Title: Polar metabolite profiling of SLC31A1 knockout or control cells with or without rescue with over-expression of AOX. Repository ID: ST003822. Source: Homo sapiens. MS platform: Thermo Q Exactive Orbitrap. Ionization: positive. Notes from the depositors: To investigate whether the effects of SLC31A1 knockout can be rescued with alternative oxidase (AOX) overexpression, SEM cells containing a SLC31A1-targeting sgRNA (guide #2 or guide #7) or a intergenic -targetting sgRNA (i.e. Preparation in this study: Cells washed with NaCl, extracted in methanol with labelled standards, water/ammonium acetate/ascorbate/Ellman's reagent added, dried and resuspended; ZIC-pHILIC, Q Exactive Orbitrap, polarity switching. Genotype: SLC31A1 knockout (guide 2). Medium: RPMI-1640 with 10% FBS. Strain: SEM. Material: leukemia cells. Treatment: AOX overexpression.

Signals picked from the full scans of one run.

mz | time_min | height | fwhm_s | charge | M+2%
206.102 | 3.13 | 5.9e4 | 24 | - | -
172.116 | 3.13 | 5.7e4 | 74 | - | -
232.118 | 3.13 | 5.3e4 | 35 | - | -
239.175 | 3.13 | 4.7e4 | 34 | - | -
278.145 | 3.13 | 4.6e4 | 25 | - | -
259.128 | 3.13 | 4.2e4 | 18 | - | -
271.045 | 3.16 | 3.0e5 | 22 | 1 | -
290.087 | 3.16 | 1.3e5 | 16 | - | -
255.097 | 3.16 | 8.6e4 | 18 | - | -
185.081 | 3.16 | 6.0e4 | 27 | - | -
199.108 | 3.16 | 6.0e4 | 30 | - | -
252.109 | 3.16 | 5.3e4 | 13 | - | -
187.060 | 3.16 | 5.2e4 | 60 | - | -
116.071 | 3.16 | 4.4e4 | 72 | - | -
326.105 | 3.16 | 3.9e4 | 35 | - | -
75.055 | 3.16 | 3.8e4 | 48 | - | -
206.066 | 3.16 | 3.1e4 | 18 | - | -
186.089 | 3.18 | 1.2e5 | 22 | - | -
385.048 | 3.18 | 5.4e4 | 24 | - | -
208.108 | 3.18 | 5.4e4 | 22 | - | -
308.097 | 3.18 | 4.0e4 | 25 | - | -
749.615 | 3.18 | 3.6e4 | 31 | - | -
846.897 | 3.21 | 2.7e5 | 15 | 1 | 29
478.952 | 3.21 | 2.4e5 | 55 | - | -
125.107 | 3.21 | 4.6e4 | 16 | - | -
329.097 | 3.21 | 4.5e4 | 12 | - | -
268.081 | 3.21 | 4.4e4 | 40 | - | -
119.060 | 3.21 | 4.0e4 | 18 | - | -
840.637 | 3.21 | 3.7e4 | 6 | - | -
457.302 | 3.21 | 3.6e4 | 57 | - | -
482.404 | 3.21 | 3.0e4 | 37 | - | -
329.086 | 3.21 | 2.7e4 | 15 | - | -
245.065 | 3.23 | 2.2e5 | 24 | - | -
479.944 | 3.23 | 2.1e5 | 60 | - | -
126.055 | 3.23 | 1.5e5 | 46 | - | -
302.050 | 3.23 | 8.1e4 | 18 | - | -
381.020 | 3.23 | 7.1e4 | 16 | - | -
153.066 | 3.23 | 6.9e4 | 42 | - | -
315.121 | 3.23 | 6.5e4 | 10 | - | -
121.040 | 3.23 | 5.5e4 | 31 | - | -
315.088 | 3.23 | 5.4e4 | 18 | - | -
194.085 | 3.23 | 5.3e4 | 60 | - | -
311.179 | 3.23 | 3.6e4 | 15 | - | -
208.061 | 3.23 | 3.1e4 | 10 | - | -
183.102 | 3.23 | 2.8e4 | 36 | - | -
185.083 | 3.26 | 1.4e5 | 19 | - | -
185.085 | 3.26 | 1.2e5 | 22 | - | -
139.050 | 3.26 | 9.1e4 | 43 | - | -
213.098 | 3.26 | 8.4e4 | 111 | - | -
422.976 | 3.26 | 5.5e4 | 30 | - | -
142.050 | 3.26 | 3.6e4 | 67 | - | -
289.074 | 3.26 | 3.5e4 | 7 | - | -
373.123 | 3.26 | 3.1e4 | 18 | - | -
135.055 | 3.26 | 2.8e4 | 10 | - | -
442.912 | 3.26 | 2.6e4 | 15 | - | -
152.071 | 3.28 | 2.5e5 | 21 | - | -
214.071 | 3.28 | 1.5e5 | 51 | - | -
359.107 | 3.28 | 1.2e5 | 21 | - | -
134.060 | 3.28 | 6.0e4 | 21 | - | -
146.118 | 3.28 | 4.2e4 | 33 | - | -
445.731 | 3.28 | 4.1e4 | 33 | - | -
177.066 | 3.28 | 3.0e4 | 45 | - | -
269.046 | 3.30 | 8.1e4 | 10 | - | -
323.103 | 3.30 | 5.9e4 | 10 | - | -
428.950 | 3.30 | 4.9e4 | 62 | - | -
487.004 | 3.30 | 4.8e4 | 43 | - | -
412.935 | 3.33 | 8.2e4 | 64 | - | -
203.062 | 3.33 | 3.4e4 | 62 | - | -
167.154 | 3.33 | 2.5e4 | 34 | - | -
131.034 | 3.35 | 1.3e5 | 18 | - | -
171.084 | 3.35 | 1.3e5 | 19 | - | -
377.144 | 3.35 | 7.5e4 | 24 | - | -
480.948 | 3.35 | 5.9e4 | 54 | - | -
446.232 | 3.35 | 3.5e4 | 21 | - | -
164.055 | 3.35 | 3.0e4 | 13 | - | -
235.007 | 3.38 | 9.9e4 | 21 | - | -
214.091 | 3.38 | 8.7e4 | 117 | - | -
269.113 | 3.38 | 5.0e4 | 63 | - | -
384.294 | 3.38 | 2.3e4 | 15 | - | -
174.076 | 3.40 | 2.7e5 | 47 | - | -
95.060 | 3.40 | 8.7e4 | 42 | - | -
347.096 | 3.40 | 3.0e4 | 13 | - | -
127.087 | 3.43 | 2.1e5 | 30 | - | -
171.076 | 3.43 | 1.0e5 | 55 | - | -
226.074 | 3.43 | 4.4e4 | 34 | - | -
446.222 | 3.43 | 3.5e4 | 25 | - | -
187.180 | 3.43 | 3.3e4 | 45 | - | -
168.065 | 3.45 | 2.4e5 | 31 | - | -
375.091 | 3.45 | 4.7e4 | 28 | - | -
150.055 | 3.48 | 7.2e4 | 39 | - | -
187.079 | 3.48 | 5.0e4 | 39 | - | -
209.102 | 3.48 | 3.4e4 | 46 | - | -
169.061 | 3.48 | 2.7e4 | 19 | - | -
445.944 | 3.50 | 1.8e5 | 74 | - | -
445.723 | 3.50 | 4.7e4 | 37 | - | -
90.108 | 3.50 | 4.5e4 | 6 | - | -
445.926 | 3.50 | 4.0e4 | 13 | - | -
229.064 | 3.50 | 3.6e4 | 21 | - | -
492.985 | 3.50 | 3.1e4 | 99 | - | -
241.151 | 3.50 | 2.9e4 | 18 | - | -
205.086 | 3.50 | 2.3e4 | 7 | - | -
231.097 | 3.55 | 2.6e5 | 31 | 1 | -
449.968 | 3.55 | 1.3e5 | 73 | - | -
270.315 | 3.55 | 9.6e4 | 49 | - | -
270.061 | 3.55 | 7.3e4 | 46 | - | -
271.093 | 3.55 | 3.1e4 | 18 | - | -
396.198 | 3.55 | 2.3e4 | 9 | - | -
175.144 | 3.58 | 2.8e4 | 40 | - | -
244.081 | 3.58 | 2.4e4 | 15 | - | -
234.133 | 3.60 | 8.8e4 | 58 | - | -
133.076 | 3.60 | 5.1e4 | 70 | - | -
229.118 | 3.60 | 4.5e4 | 31 | - | -
248.113 | 3.60 | 3.4e4 | 61 | - | -
242.284 | 3.60 | 3.2e4 | 31 | - | -
230.248 | 3.60 | 3.0e4 | 61 | - | -
414.042 | 3.60 | 3.0e4 | 9 | - | -
400.253 | 3.60 | 2.7e4 | 47 | - | -
253.082 | 3.63 | 2.3e4 | 10 | - | -
150.112 | 3.65 | 1.1e5 | 16 | - | -
268.104 | 3.65 | 8.1e4 | 30 | - | -
90.547 | 3.65 | 3.1e4 | 22 | - | -
326.253 | 3.68 | 2.9e4 | 86 | - | -
179.082 | 3.70 | 9.8e4 | 25 | - | -
257.066 | 3.70 | 7.6e4 | 56 | - | -
206.083 | 3.70 | 4.2e4 | 34 | - | -
197.128 | 3.70 | 2.7e4 | 28 | - | -
136.076 | 3.70 | 2.6e4 | 21 | - | -
143.154 | 3.70 | 2.4e4 | 15 | - | -
257.059 | 3.70 | 2.3e4 | 24 | - | -
445.935 | 3.73 | 7.0e4 | 50 | - | -
215.066 | 3.73 | 5.5e4 | 67 | - | -
449.980 | 3.73 | 5.0e4 | 59 | - | -
295.210 | 3.73 | 3.8e4 | 108 | - | -
211.071 | 3.73 | 2.8e4 | 43 | - | -
174.113 | 3.73 | 2.5e4 | 13 | - | -
446.009 | 3.75 | 1.4e5 | 77 | - | -
843.939 | 3.75 | 1.4e5 | 42 | 1 | -
230.066 | 3.75 | 1.3e5 | 46 | - | -
442.036 | 3.75 | 7.1e4 | 50 | - | -
258.074 | 3.75 | 6.0e4 | 65 | - | -
154.050 | 3.75 | 4.6e4 | 59 | - | -
111.493 | 3.75 | 4.5e4 | 73 | - | -
730.570 | 3.75 | 3.0e4 | 13 | - | -
186.149 | 3.75 | 2.6e4 | 65 | - | -
147.055 | 3.75 | 2.6e4 | 111 | - | -
336.109 | 3.75 | 2.5e4 | 24 | - | -
159.113 | 3.77 | 3.6e4 | 83 | - | -
783.566 | 3.77 | 3.2e4 | 15 | - | -
252.108 | 3.77 | 3.1e4 | 24 | - | -
132.102 | 3.77 | 2.3e4 | 22 | - | -
150.063 | 3.77 | 2.3e4 | 10 | - | -
315.122 | 3.80 | 5.6e4 | 13 | - | -
446.226 | 3.80 | 4.4e4 | 40 | - | -
282.117 | 3.80 | 2.4e4 | 13 | - | -
281.139 | 3.80 | 2.3e4 | 40 | - | -
394.288 | 3.82 | 3.0e4 | 64 | - | -
459.974 | 3.82 | 2.4e4 | 9 | - | -
270.097 | 3.85 | 6.9e4 | 45 | - | -
154.044 | 3.85 | 3.1e4 | 77 | - | -
526.432 | 3.85 | 3.0e4 | 16 | - | -
414.050 | 3.85 | 2.7e4 | 12 | - | -
328.109 | 3.85 | 2.6e4 | 40 | - | -
242.066 | 3.85 | 2.3e4 | 28 | - | -
414.028 | 3.87 | 7.4e4 | 24 | - | -
335.006 | 3.87 | 3.6e4 | 25 | - | -
724.522 | 3.87 | 3.5e4 | 52 | - | -
89.997 | 3.90 | 2.8e5 | 28 | - | -
215.102 | 3.90 | 7.8e4 | 61 | - | -
214.108 | 3.90 | 2.7e4 | 13 | - | -
745.553 | 3.90 | 2.7e4 | 27 | - | -
413.778 | 3.92 | 4.1e4 | 18 | - | -
90.055 | 3.92 | 3.7e4 | 19 | - | -
90.547 | 3.92 | 2.8e4 | 16 | - | -
183.102 | 3.92 | 2.3e4 | 12 | - | -
130.050 | 3.95 | 2.8e5 | 25 | - | -
259.081 | 3.95 | 1.2e5 | 77 | - | -
403.304 | 3.95 | 4.0e4 | 194 | - | -
338.341 | 3.95 | 3.8e4 | 79 | - | -
445.722 | 3.95 | 3.2e4 | 19 | - | -
369.109 | 3.95 | 3.2e4 | 22 | - | -
257.095 | 3.95 | 2.8e4 | 19 | - | -
772.577 | 3.95 | 2.5e4 | 12 | - | -
157.097 | 3.97 | 2.2e5 | 33 | - | -
155.045 | 3.97 | 5.9e4 | 43 | - | -
257.091 | 3.97 | 5.6e4 | 37 | - | -
158.190 | 3.97 | 4.7e4 | 64 | - | -
205.086 | 3.97 | 3.3e4 | 83 | - | -
434.333 | 3.97 | 2.9e4 | 33 | - | -
308.279 | 3.97 | 2.6e4 | 43 | - | -
155.107 | 3.97 | 2.5e4 | 110 | - | -
174.112 | 3.97 | 2.4e4 | 27 | - | -
140.071 | 4.00 | 3.2e4 | 27 | - | -
135.102 | 4.00 | 2.9e4 | 10 | - | -
294.116 | 4.00 | 2.7e4 | 24 | - | -
252.189 | 4.00 | 2.6e4 | 7 | - | -
125.090 | 4.00 | 2.6e4 | 21 | - | -
265.062 | 4.02 | 3.8e4 | 43 | - | -
277.200 | 4.02 | 2.8e4 | 65 | - | -
384.294 | 4.02 | 2.3e4 | 33 | - | -
172.141 | 4.02 | 2.3e4 | 16 | - | -
